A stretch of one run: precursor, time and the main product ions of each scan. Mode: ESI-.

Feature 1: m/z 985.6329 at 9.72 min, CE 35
# m/z	intensità
102.9560	456
108.1290	257
136.0968	276
166.9866	320
200.8520	361
238.0451	388
312.7350	407
402.4770	431
460.6740	470
489.1587	450
514.2825	429
549.7631	449
800.6697	999

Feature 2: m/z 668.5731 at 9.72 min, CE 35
# m/z	intensità
105.0539	907
122.9905	823
152.1206	999
161.9569	954
295.7762	930
597.9105	893

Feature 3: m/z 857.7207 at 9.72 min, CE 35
# m/z	intensità
139.0064	35
171.1012	80
234.2150	34
275.1995	66
281.2470	999
293.2107	168
299.0572	41
311.2212	272
317.1527	33
323.1991	35
548.7383	35
556.6788	33
575.4650	408
593.4743	49
654.2308	48
797.6525	112
811.6794	70
857.7192	463

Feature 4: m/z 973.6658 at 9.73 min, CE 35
# m/z	intensità
130.9829	285
158.9776	397
186.7804	176
268.0788	148
392.3592	151
478.2733	168
521.9540	172
570.5038	190
571.6749	191
584.4821	166
606.9993	169
726.6788	174
777.5512	520
794.5558	212
795.5612	999
805.9684	175
909.6450	300
946.1671	187

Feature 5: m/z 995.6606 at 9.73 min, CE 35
# m/z	intensità
112.0706	78
112.9849	721
141.8553	86
151.1872	81
180.9718	137
182.8768	86
206.8354	91
236.0383	82
236.2316	94
313.8861	100
799.6658	999
831.9887	102
920.0062	104

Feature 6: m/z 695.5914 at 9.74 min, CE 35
# m/z	intensità
140.9524	953
161.0784	846
312.1749	903
404.8776	999
554.4138	901

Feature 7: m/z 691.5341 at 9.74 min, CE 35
# m/z	intensità
628.5204	807
646.5311	999
646.6093	148

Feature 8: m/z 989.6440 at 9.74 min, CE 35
# m/z	intensità
114.9982	106
115.9324	81
135.9300	119
146.9602	356
174.9550	999
301.9639	129
311.1960	131
426.1938	132
707.9545	173
818.1210	154
882.2575	138
943.7823	248

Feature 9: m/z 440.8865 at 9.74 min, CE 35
# m/z	intensità
73.9041	59
146.9602	373
174.9551	999
241.9234	73
261.8959	76
304.9124	936
311.7086	70
343.1593	80
367.9086	81

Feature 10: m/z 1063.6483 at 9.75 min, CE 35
# m/z	intensità
112.9852	999
120.0636	350
179.0437	457
220.9272	480
247.7370	486
350.1934	562
699.0470	593
929.9734	595
970.3031	592
1049.4257	699

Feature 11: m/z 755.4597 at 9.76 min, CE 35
# m/z	intensità
94.0738	41
104.1048	60
118.9375	66
127.0985	60
148.0403	66
176.0255	70
285.2918	89
409.2040	85
577.3577	953
619.4048	453
709.4540	999

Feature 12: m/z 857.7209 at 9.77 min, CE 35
# m/z	intensità
92.9745	49
113.9470	56
122.0205	46
139.0061	111
141.1149	67
143.1715	63
230.8390	74
259.9740	66
281.2471	999
293.2107	156
311.2206	359
504.3631	77
575.4651	532
717.6365	85
797.6505	205
811.6818	126
857.7192	504

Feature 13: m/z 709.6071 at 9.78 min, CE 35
# m/z	intensità
112.9854	999
203.1509	433
209.9274	402
212.0678	451
267.2278	441
293.8244	432
340.9398	415
379.9045	416
634.6340	430

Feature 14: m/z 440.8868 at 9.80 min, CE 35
# m/z	intensità
85.9809	53
146.9604	381
163.8796	52
174.9551	999
213.1419	52
267.1262	58
304.9126	952

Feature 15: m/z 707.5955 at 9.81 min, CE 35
# m/z	intensità
153.9915	499
184.7873	490
191.8424	473
202.8831	456
207.9088	533
227.8095	535
259.2756	462
277.2169	882
278.2252	999
607.4792	580

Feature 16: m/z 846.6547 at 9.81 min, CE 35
# m/z	intensità
94.0756	41
94.9632	43
120.0202	59
140.9911	62
141.9279	73
210.0555	84
223.0700	72
235.1279	76
242.3044	92
297.1127	77
314.3264	90
325.6752	104
345.1435	85
486.0498	92
519.6902	95
810.6847	129
846.6554	999

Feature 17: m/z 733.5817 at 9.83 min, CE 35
# m/z	intensità
85.0665	109
111.1353	151
112.9849	332
143.1107	176
160.8174	180
201.0384	210
252.0869	231
324.9502	232
379.9963	274
582.1950	284
628.5175	434
632.5486	283
688.5267	999
688.5781	759

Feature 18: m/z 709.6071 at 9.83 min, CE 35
# m/z	intensità
83.2943	138
94.5369	101
112.9857	239
136.7281	97
173.4022	999
173.4117	444
173.5950	126
184.4166	114
245.1983	109
268.5427	115
302.3501	123

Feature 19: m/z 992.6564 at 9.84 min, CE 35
# m/z	intensità
102.8940	295
109.9497	252
109.9623	289
112.9850	999
226.9259	471
278.9004	558
297.2888	440
320.3887	434
353.8600	535
356.3750	482
361.7598	469
776.5541	594

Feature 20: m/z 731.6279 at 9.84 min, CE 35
# m/z	intensità
84.0091	246
199.1598	78
273.1497	65
312.1183	67
336.1727	71
349.2396	74
359.3076	64
377.7285	76
390.3741	132
462.2878	331
463.2899	369
552.3369	83
553.3414	360
571.2009	66
594.3800	80
595.3875	416
646.6162	299
685.4384	999

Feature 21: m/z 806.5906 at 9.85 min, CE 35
# m/z	intensità
100.9329	162
115.9199	113
158.9745	237
610.5096	33
627.5180	268
628.5206	999
760.6170	561

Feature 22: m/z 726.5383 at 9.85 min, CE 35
# m/z	intensità
112.9856	999
269.7660	313
286.3102	299
286.3285	278
309.2719	279
379.1526	314
556.8091	325

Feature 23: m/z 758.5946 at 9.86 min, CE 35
# m/z	intensità
110.9750	999
112.9846	53
113.9897	35
142.8934	42
239.2226	55
244.0882	58
400.9388	61
475.8231	71
484.9031	71
573.5317	55

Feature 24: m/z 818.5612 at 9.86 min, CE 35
# m/z	intensità
100.1390	228
102.9561	999
122.9142	277
157.2011	341
311.1238	382
490.2552	372
548.4850	356
622.8410	366
672.6573	376

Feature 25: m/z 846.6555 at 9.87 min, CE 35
# m/z	intensità
100.0583	84
120.8536	114
158.8465	131
204.8007	128
293.8102	134
311.7901	156
316.1582	157
368.7066	149
489.0037	147
625.8442	168
846.6540	999

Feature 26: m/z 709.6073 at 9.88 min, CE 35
# m/z	intensità
85.6445	96
86.4381	88
159.9573	93
169.9580	96
173.4026	999
173.4118	427
361.8818	92

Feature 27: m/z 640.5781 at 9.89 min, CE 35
# m/z	intensità
81.0221	852
174.9554	988
304.1990	999
329.8291	991
341.8285	878
507.4698	998

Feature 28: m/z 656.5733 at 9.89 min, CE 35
# m/z	intensità
90.0843	112
174.9557	158
186.0062	108
211.1621	114
221.2168	125
248.9571	139
305.3737	114
576.7444	138
587.4695	132
656.5729	999

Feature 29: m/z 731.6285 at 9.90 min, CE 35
# m/z	intensità
82.0194	70
82.9539	126
84.0091	370
84.9623	66
226.7700	74
375.2385	102
389.0293	84
394.3319	85
462.2880	342
463.2898	562
499.4441	85
507.6147	76
552.3372	148
553.3405	637
595.3881	544
646.6158	494
685.4378	999
685.6427	128

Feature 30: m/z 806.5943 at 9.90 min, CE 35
# m/z	intensità
100.9329	174
115.9199	148
158.9746	268
610.5083	35
627.5179	271
628.5204	999
742.6053	33
760.6167	658

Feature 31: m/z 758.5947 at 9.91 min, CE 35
# m/z	intensità
97.9653	58
108.8508	61
110.9750	999
117.9002	56
129.1614	70
133.9205	64
160.9831	73
208.9723	89
467.1407	110
496.4009	94
552.7008	94

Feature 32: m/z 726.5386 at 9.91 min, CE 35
# m/z	intensità
91.1223	360
104.9539	642
112.9857	999
136.9132	408
315.7440	318
411.8148	418
426.2496	380
447.4628	390
575.9725	384
669.4529	398

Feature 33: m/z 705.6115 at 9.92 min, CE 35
# m/z	intensità
84.0091	999
340.6517	224
451.5229	184
620.6012	971

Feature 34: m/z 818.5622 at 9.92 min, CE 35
# m/z	intensità
91.8828	189
102.9563	931
108.1050	216
113.9569	258
119.8814	290
138.9199	322
162.2060	314
180.9320	361
184.8135	387
197.0111	999
338.8561	468
445.0256	525
467.1654	410
499.9486	461
516.7404	479
662.6918	452

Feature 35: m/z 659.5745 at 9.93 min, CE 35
# m/z	intensità
160.9849	64
191.9471	58
302.9732	64
375.2375	91
376.2397	114
400.4269	66
463.2859	106
480.2955	276
481.2977	999
613.3947	536
659.5748	299

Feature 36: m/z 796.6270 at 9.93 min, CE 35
# m/z	intensità
94.9572	44
103.9662	55
109.0002	53
112.9714	58
112.9849	189
129.1069	68
141.1780	86
142.1455	85
146.9603	659
174.9550	999
233.0820	84
245.0091	79
339.0551	96
533.4009	92
543.8315	97
617.8914	99

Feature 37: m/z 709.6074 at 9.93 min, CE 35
# m/z	intensità
112.9856	999
122.9127	648
138.9655	658
155.1447	591
262.1217	739
354.7058	673
369.1648	674
418.9944	680
427.7572	686
459.8195	705
554.1769	654

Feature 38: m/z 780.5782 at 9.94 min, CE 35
# m/z	intensità
100.9329	848
115.9199	484
130.9825	52
158.9745	999
174.9549	43
296.2299	38
440.8860	33
507.2080	35
521.9564	33
674.2222	33

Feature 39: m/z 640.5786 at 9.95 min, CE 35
# m/z	intensità
83.6991	67
104.7828	84
114.2110	78
140.7437	76
148.0404	77
162.7379	72
164.7267	74
173.4062	999
192.3902	80
240.7118	97
477.2526	83

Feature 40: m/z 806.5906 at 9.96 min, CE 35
# m/z	intensità
100.9327	89
115.9197	66
158.9743	117
610.5091	42
627.5178	241
628.5203	999
760.6168	586

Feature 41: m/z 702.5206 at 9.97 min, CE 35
# m/z	intensità
97.1034	856
180.9204	863
251.8165	914
447.7218	999
515.1839	981

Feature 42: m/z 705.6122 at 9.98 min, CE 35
# m/z	intensità
84.0090	999
104.8491	397
151.0336	352
184.9391	413
200.1538	340
620.6006	902

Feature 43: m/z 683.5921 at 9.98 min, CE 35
# m/z	intensità
97.0711	33
103.1030	35
128.8733	38
388.0159	39
392.1046	36
422.1056	35
484.9282	44
505.3184	999
505.3598	40
546.8867	49
568.7562	42
637.4152	613
683.5913	313

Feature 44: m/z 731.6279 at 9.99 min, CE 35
# m/z	intensità
83.9035	116
84.0090	262
103.8998	131
146.1353	123
264.1923	121
462.2873	368
463.2904	580
552.3401	139
553.3412	910
595.3879	778
646.6146	282
685.4376	999
702.2809	124

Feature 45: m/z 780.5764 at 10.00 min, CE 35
# m/z	intensità
100.9328	972
115.9160	73
115.9200	467
132.1721	72
135.9929	80
137.8890	99
143.8801	102
158.9745	999
207.8410	97
304.9119	214
382.9096	143
388.0305	124

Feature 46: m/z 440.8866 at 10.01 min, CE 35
# m/z	intensità
146.9604	305
174.9552	999
253.0703	51
304.9125	800
360.2061	50

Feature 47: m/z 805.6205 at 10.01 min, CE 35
# m/z	intensità
100.9328	111
115.9198	75
158.9744	135
627.5175	280
628.5200	367
629.5198	999
761.4222	53
761.6166	827

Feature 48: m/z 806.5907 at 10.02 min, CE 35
# m/z	intensità
100.9328	75
115.9199	49
158.9744	79
610.5106	36
627.5176	251
628.5203	999
760.6164	659

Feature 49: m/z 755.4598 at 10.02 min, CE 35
# m/z	intensità
119.9777	86
156.1308	80
177.1144	99
206.0681	126
222.2433	108
290.1227	99
309.6674	122
577.3578	999
619.4033	349
709.4540	832

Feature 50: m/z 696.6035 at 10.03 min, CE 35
# m/z	intensità
150.9070	467
385.8336	519
492.8049	509
696.6017	999

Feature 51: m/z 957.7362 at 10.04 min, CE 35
# m/z	intensità
104.8508	141
105.9017	144
121.1455	145
225.9751	175
321.1993	191
323.9825	231
497.3476	188
601.1905	232
706.7374	194
707.3148	221
779.5436	316
821.5829	297
911.6465	999

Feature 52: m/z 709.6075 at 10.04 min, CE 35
# m/z	intensità
88.9649	393
112.9854	999
138.1522	424
232.1424	395
376.9981	423
550.3939	475

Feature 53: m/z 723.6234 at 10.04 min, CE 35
# m/z	intensità
129.9473	801
201.0864	915
236.9389	820
565.9532	999

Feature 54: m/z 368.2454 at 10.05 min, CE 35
# m/z	intensità
64.9740	191
65.9389	214
87.0808	203
117.8962	175
135.9327	184
143.8576	213
199.0443	220
224.0765	311
324.0920	999

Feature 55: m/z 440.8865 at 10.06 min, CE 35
# m/z	intensità
72.9618	42
115.9844	44
116.0389	47
146.8265	44
146.9604	318
173.1825	52
174.9551	999
204.0100	41
304.9125	824

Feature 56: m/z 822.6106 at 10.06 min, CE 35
# m/z	intensità
91.1040	354
101.8811	370
103.8598	534
113.8532	456
174.9550	999
217.8921	618
254.1271	713
265.2580	642
300.8382	613
301.8997	598
440.9063	653
468.5502	717
639.1042	704
717.7353	872
761.8340	794

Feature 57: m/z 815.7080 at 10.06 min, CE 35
# m/z	intensità
146.8914	179
182.9656	184
244.8031	193
253.2158	910
279.2315	303
281.2476	343
327.3517	240
525.6582	275
561.4840	263
802.3567	234
815.7108	999

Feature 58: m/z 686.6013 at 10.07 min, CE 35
# m/z	intensità
123.9718	208
129.0099	175
155.1602	186
183.0849	210
204.1508	204
445.0825	220
453.0170	241
506.3190	235
508.3240	999
624.4141	178
640.4225	457
686.6013	281

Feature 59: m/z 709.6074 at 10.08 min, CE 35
# m/z	intensità
81.9628	799
117.0103	889
128.9681	829
335.7918	828
443.9604	934
665.6318	999

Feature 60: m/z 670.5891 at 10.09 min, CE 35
# m/z	intensità
104.9066	634
108.0288	597
305.3161	640
443.0730	615
540.2352	660
546.5319	544
624.6254	650
670.5891	999

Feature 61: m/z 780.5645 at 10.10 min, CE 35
# m/z	intensità
88.0792	371
104.9265	506
120.9605	530
123.0671	559
129.1375	518
164.1622	658
220.9267	639
304.9119	999
353.7348	704
372.8984	733
440.8871	750
470.9670	822
777.7026	814

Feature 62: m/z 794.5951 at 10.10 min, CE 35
# m/z	intensità
89.9505	417
100.9329	999
115.9201	554
124.0228	434
158.9749	667
177.8299	586
272.9396	617
364.9942	724
416.2298	645
556.2142	635

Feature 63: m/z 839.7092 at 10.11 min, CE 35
# m/z	intensità
91.0074	99
95.9543	93
104.9131	104
122.0387	112
127.0235	117
135.1303	118
144.9924	110
154.8710	124
175.1738	128
240.2511	139
279.2310	584
281.2471	999
295.2264	339
793.6104	185
839.7095	639

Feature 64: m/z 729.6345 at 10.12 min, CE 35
# m/z	intensità
140.8206	851
174.9861	857
322.3917	986
355.8880	829
369.2939	861
373.3971	835
425.4769	920
651.3844	999

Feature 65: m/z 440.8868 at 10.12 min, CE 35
# m/z	intensità
110.0240	47
146.9605	230
148.1740	51
174.9552	999
190.2083	47
235.0912	48
304.9126	887
310.0093	56
407.4359	48

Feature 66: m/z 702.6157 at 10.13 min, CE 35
# m/z	intensità
122.0069	373
218.0580	361
304.9139	752
319.6669	357
351.7151	351
370.6620	389
393.9971	335
412.1490	381
490.3232	344
512.4062	404
609.8588	379
702.6208	999

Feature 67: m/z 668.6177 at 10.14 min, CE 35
# m/z	intensità
117.0402	195
238.7860	187
320.0446	198
320.0969	179
335.7779	200
365.4037	207
624.6194	999

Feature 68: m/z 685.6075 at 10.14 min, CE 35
# m/z	intensità
88.9018	270
103.0656	263
131.0799	234
296.0874	247
352.4078	258
506.3195	539
507.3184	999
639.4181	751
645.3301	290

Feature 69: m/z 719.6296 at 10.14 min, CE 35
# m/z	intensità
104.8785	204
209.8977	174
292.0436	240
304.7407	186
389.2296	203
393.1545	194
498.1046	195
627.5247	818
655.5542	501
673.5645	999

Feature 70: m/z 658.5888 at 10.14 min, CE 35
# m/z	intensità
78.9664	34
191.8630	32
271.9368	35
354.8794	36
355.6738	34
374.1326	36
375.2375	180
375.9508	38
462.2841	132
480.2954	999
598.2167	43
612.3917	676
658.5894	95

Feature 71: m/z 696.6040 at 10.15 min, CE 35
# m/z	intensità
151.9059	966
183.0466	841
186.1109	968
236.1222	999
426.4261	931
687.3329	991

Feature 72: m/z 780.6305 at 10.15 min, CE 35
# m/z	intensità
90.1146	149
105.0644	202
112.9849	969
131.9642	273
188.8549	270
304.9123	999
315.0860	333
452.8038	347
465.4742	351
479.9956	401
536.3387	350
554.7740	367

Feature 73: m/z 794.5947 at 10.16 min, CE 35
# m/z	intensità
100.9330	668
101.0979	504
104.8551	631
158.9746	738
172.9912	653
386.1591	827
388.4003	821
390.9664	848
467.4318	852
521.7825	840
640.1962	884
746.6009	999

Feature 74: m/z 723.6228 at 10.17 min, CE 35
# m/z	intensità
176.8806	751
391.2692	777
461.5152	731
471.0772	972
518.8131	999
543.1195	859

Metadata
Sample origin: Homo sapiens
Instrument: Obitrap ID-X Tribrid
Run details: material: tibial bone; time: 872 days post-mortem; decomposition stage: Skeletonised; method: HILIC, negative ESI, metabolomics; clinical group: deceased body donor
Title: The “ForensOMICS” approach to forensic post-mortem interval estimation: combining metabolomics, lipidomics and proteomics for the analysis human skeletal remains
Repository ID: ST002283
